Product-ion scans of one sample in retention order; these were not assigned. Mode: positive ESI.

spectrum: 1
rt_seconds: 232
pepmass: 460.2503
peaks:
  105.075: 24
  126.024: 100
  145.104: 20
  157.104: 43
  159.120: 47
  183.118: 29
  185.133: 32
  197.132: 29
  199.150: 64
  208.065: 78
  209.135: 75
  211.149: 33
  213.166: 39
  227.143: 76
  227.180: 32
  319.240: 50
  335.239: 26
  337.251: 75

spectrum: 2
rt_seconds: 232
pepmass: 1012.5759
peaks:
  337.254: 7
  460.250: 18
  461.251: 5
  462.265: 100
  463.267: 27
  464.273: 16
  478.260: 11
  480.277: 75
  481.281: 20
  482.285: 10
  498.179: 4
  498.287: 87
  499.292: 24
  500.289: 9
  516.298: 53
  517.305: 13
  518.303: 3
  993.544: 4

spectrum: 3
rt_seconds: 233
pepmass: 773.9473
peaks:
  337.251: 15
  338.255: 4
  462.265: 100
  463.269: 29
  464.267: 9
  480.276: 42
  481.280: 12
  482.279: 4
  498.287: 29
  499.291: 9
  516.298: 11
  517.302: 3

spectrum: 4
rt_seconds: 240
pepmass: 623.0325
peaks:
  287.948: 5
  289.939: 7
  331.951: 11
  351.958: 8
  353.956: 5
  373.964: 5
  393.970: 22
  413.975: 11
  415.970: 13
  455.986: 17
  457.983: 8
  475.993: 22
  477.989: 35
  478.984: 6
  540.005: 95
  541.007: 13
  558.016: 36
  623.031: 100

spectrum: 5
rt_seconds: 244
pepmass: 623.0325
peaks:
  269.936: 4
  289.944: 7
  331.954: 13
  351.962: 7
  373.964: 4
  393.969: 21
  413.975: 15
  415.971: 15
  455.988: 18
  457.982: 6
  475.994: 21
  477.988: 34
  478.988: 6
  540.006: 100
  541.009: 13
  558.018: 33
  559.019: 5
  623.031: 99

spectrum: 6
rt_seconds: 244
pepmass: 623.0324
peaks:
  125.994: 5
  289.942: 7
  290.928: 6
  331.954: 13
  351.960: 9
  393.970: 22
  395.965: 5
  413.974: 15
  415.970: 15
  455.988: 20
  457.982: 7
  475.994: 24
  477.991: 39
  478.991: 5
  540.005: 100
  541.009: 11
  558.017: 35
  623.032: 91

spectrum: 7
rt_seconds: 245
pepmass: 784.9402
peaks:
  337.252: 18
  338.257: 5
  413.266: 7
  462.266: 100
  463.269: 32
  464.269: 8
  480.277: 39
  481.279: 15
  484.250: 5
  498.288: 26
  499.288: 7
  502.260: 10
  516.297: 7
  520.267: 21
  521.277: 8
  538.280: 95
  539.285: 28
  540.279: 11

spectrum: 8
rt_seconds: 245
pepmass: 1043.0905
peaks:
  337.250: 6
  462.263: 53
  463.271: 21
  480.276: 62
  481.278: 14
  482.277: 5
  498.285: 67
  499.289: 21
  500.272: 6
  516.299: 32
  517.305: 11
  520.263: 5
  538.281: 100
  539.283: 30
  540.279: 11
  1031.597: 42
  1032.601: 23
  1033.591: 11

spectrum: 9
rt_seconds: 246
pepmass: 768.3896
peaks:
  126.024: 4
  208.065: 4
  227.144: 5
  319.240: 7
  337.250: 30
  338.255: 8
  462.265: 100
  463.268: 29
  464.267: 8
  480.276: 19
  481.279: 6
  498.286: 6

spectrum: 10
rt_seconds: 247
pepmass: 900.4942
peaks:
  337.251: 11
  462.266: 100
  463.269: 30
  464.268: 9
  480.276: 71
  481.280: 22
  482.279: 7
  498.287: 60
  499.290: 20
  500.288: 6
  516.297: 33
  517.300: 10
  518.298: 3

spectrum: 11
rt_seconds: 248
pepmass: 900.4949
peaks:
  337.251: 10
  462.266: 100
  463.269: 32
  464.265: 8
  480.276: 69
  481.280: 20
  482.276: 6
  498.287: 55
  499.291: 16
  500.289: 5
  516.299: 29
  517.302: 10

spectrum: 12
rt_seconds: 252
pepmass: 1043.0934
peaks:
  337.255: 5
  462.267: 64
  463.276: 18
  464.269: 6
  480.274: 56
  481.282: 17
  498.286: 66
  499.291: 18
  500.292: 8
  516.297: 42
  517.302: 14
  520.265: 5
  538.281: 100
  539.285: 30
  540.284: 11
  1031.594: 38
  1032.596: 19
  1033.600: 12

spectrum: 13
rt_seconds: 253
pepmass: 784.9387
peaks:
  337.252: 20
  338.258: 5
  395.256: 4
  413.268: 7
  462.266: 100
  463.265: 28
  464.263: 7
  480.275: 34
  481.282: 12
  498.290: 15
  499.291: 5
  502.255: 9
  516.298: 8
  520.267: 18
  521.279: 6
  538.278: 92
  539.285: 30
  540.280: 9

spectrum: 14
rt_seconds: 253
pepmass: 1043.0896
peaks:
  462.268: 56
  463.271: 19
  464.275: 6
  480.275: 63
  481.280: 15
  482.279: 7
  498.286: 67
  499.289: 17
  500.292: 7
  516.298: 43
  517.296: 11
  520.273: 7
  538.282: 100
  539.283: 32
  540.287: 9
  1031.592: 32
  1032.604: 21
  1033.578: 9

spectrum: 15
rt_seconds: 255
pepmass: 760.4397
peaks:
  126.024: 7
  208.062: 7
  209.134: 3
  227.145: 7
  241.194: 3
  319.243: 9
  337.250: 30
  338.255: 12
  462.266: 100
  463.268: 31
  464.270: 7
  480.279: 16
  481.281: 5
  498.280: 3

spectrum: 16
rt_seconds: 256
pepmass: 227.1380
peaks:
  97.031: 96
  97.078: 6
  103.051: 5
  105.069: 8
  109.103: 6
  114.057: 36
  121.069: 7
  123.078: 6
  126.052: 8
  129.068: 19
  131.063: 6
  132.071: 13
  147.124: 6
  155.049: 9
  157.062: 100
  158.062: 11
  168.153: 6
  210.147: 6

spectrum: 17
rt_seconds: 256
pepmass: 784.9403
peaks:
  337.251: 19
  338.255: 7
  413.267: 7
  462.266: 100
  463.269: 34
  464.266: 15
  480.278: 56
  481.280: 19
  482.272: 4
  498.285: 25
  499.292: 7
  502.259: 10
  516.301: 7
  520.268: 23
  521.270: 7
  538.280: 99
  539.287: 33
  540.279: 11

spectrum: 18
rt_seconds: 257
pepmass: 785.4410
peaks:
  337.252: 17
  338.254: 7
  413.262: 8
  462.266: 100
  463.269: 28
  464.266: 11
  480.274: 34
  481.279: 12
  482.280: 6
  498.286: 24
  499.292: 5
  502.259: 8
  503.260: 6
  520.269: 23
  521.271: 6
  538.280: 84
  539.283: 19
  540.287: 10

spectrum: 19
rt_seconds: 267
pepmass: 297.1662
peaks:
  105.074: 5
  126.059: 5
  131.087: 7
  138.056: 30
  152.072: 5
  153.059: 9
  157.054: 5
  158.102: 5
  159.077: 5
  176.107: 6
  193.112: 5
  204.098: 6
  208.133: 13
  218.116: 23
  236.130: 45
  248.168: 5
  268.150: 5
  297.168: 100

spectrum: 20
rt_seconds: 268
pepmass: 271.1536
peaks:
  105.074: 10
  111.036: 7
  112.043: 14
  122.061: 8
  126.056: 10
  143.090: 7
  145.101: 10
  147.083: 10
  161.100: 18
  178.125: 17
  182.150: 7
  188.107: 9
  189.097: 7
  193.125: 12
  210.150: 49
  211.150: 11
  238.144: 100
  239.148: 23

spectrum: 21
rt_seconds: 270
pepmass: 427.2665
peaks:
  101.064: 4
  105.073: 4
  107.054: 4
  131.088: 4
  135.080: 4
  151.113: 11
  161.095: 6
  165.092: 4
  173.095: 4
  201.090: 4
  209.114: 4
  239.132: 4
  242.154: 4
  253.191: 5
  353.246: 8
  409.219: 7
  425.257: 9
  427.264: 100

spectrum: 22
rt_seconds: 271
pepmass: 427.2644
peaks:
  107.053: 6
  133.104: 9
  145.064: 8
  147.084: 8
  151.112: 28
  197.119: 8
  198.150: 7
  201.142: 6
  201.164: 20
  215.130: 30
  223.144: 15
  225.117: 7
  225.153: 7
  229.148: 6
  409.221: 12
  425.213: 10
  425.245: 13
  427.264: 100

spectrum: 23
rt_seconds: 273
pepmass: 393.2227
peaks:
  105.073: 5
  135.086: 5
  138.054: 6
  145.101: 9
  146.097: 5
  164.073: 10
  169.096: 5
  183.121: 4
  185.133: 5
  209.109: 7
  211.096: 5
  238.104: 7
  312.199: 5
  330.215: 7
  344.218: 5
  362.234: 11
  376.252: 8
  393.225: 100

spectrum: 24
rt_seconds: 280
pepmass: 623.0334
peaks:
  289.944: 6
  291.938: 4
  331.952: 10
  351.960: 9
  353.955: 6
  393.968: 25
  413.974: 13
  415.970: 15
  455.986: 22
  457.980: 6
  475.993: 21
  477.989: 41
  478.975: 4
  540.006: 100
  541.005: 11
  558.015: 38
  559.021: 5
  623.034: 99

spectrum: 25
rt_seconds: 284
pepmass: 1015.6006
peaks:
  337.245: 7
  339.272: 3
  462.266: 55
  463.270: 18
  464.281: 100
  465.285: 29
  466.284: 8
  480.273: 23
  481.280: 8
  482.291: 21
  483.294: 6
  498.287: 14
  499.291: 3
  500.303: 20
  501.306: 7
  504.274: 3
  516.296: 5
  522.281: 10

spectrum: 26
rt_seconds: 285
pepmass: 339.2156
peaks:
  105.071: 12
  107.054: 11
  109.069: 15
  121.105: 11
  131.088: 10
  135.085: 12
  147.119: 11
  154.162: 22
  163.112: 13
  182.097: 100
  183.101: 11
  184.134: 36
  194.098: 27
  208.075: 21
  210.090: 11
  237.102: 17
  289.178: 10
  307.111: 10

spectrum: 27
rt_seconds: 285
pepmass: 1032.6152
peaks:
  417.336: 3
  464.280: 100
  465.285: 30
  466.282: 10
  482.292: 27
  483.295: 8
  500.302: 28
  501.306: 8

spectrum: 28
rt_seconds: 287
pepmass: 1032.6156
peaks:
  399.324: 4
  417.335: 5
  464.281: 100
  465.285: 29
  466.280: 10
  482.292: 26
  483.295: 8
  500.302: 24
  501.305: 7

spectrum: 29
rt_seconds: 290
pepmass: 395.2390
peaks:
  107.052: 5
  131.089: 5
  137.060: 12
  151.112: 4
  157.063: 11
  161.096: 6
  175.074: 5
  177.123: 5
  182.099: 10
  209.118: 5
  211.144: 5
  253.097: 6
  318.205: 5
  332.223: 4
  376.283: 4
  392.285: 4
  393.223: 9
  395.237: 100

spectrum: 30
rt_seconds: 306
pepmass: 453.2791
peaks:
  95.089: 7
  105.038: 14
  123.085: 15
  137.098: 7
  151.079: 21
  177.095: 10
  182.095: 18
  208.068: 7
  210.091: 7
  236.067: 17
  239.128: 10
  253.097: 29
  254.104: 7
  281.140: 8
  450.247: 7
  451.200: 12
  451.239: 15
  453.281: 100

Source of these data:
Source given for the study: animalia
Instrument: maXis
Preparation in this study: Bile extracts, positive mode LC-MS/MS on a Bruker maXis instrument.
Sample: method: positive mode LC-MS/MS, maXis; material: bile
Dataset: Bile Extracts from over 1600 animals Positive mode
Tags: Bile Acids, Animals, Bile Salts
MassIVE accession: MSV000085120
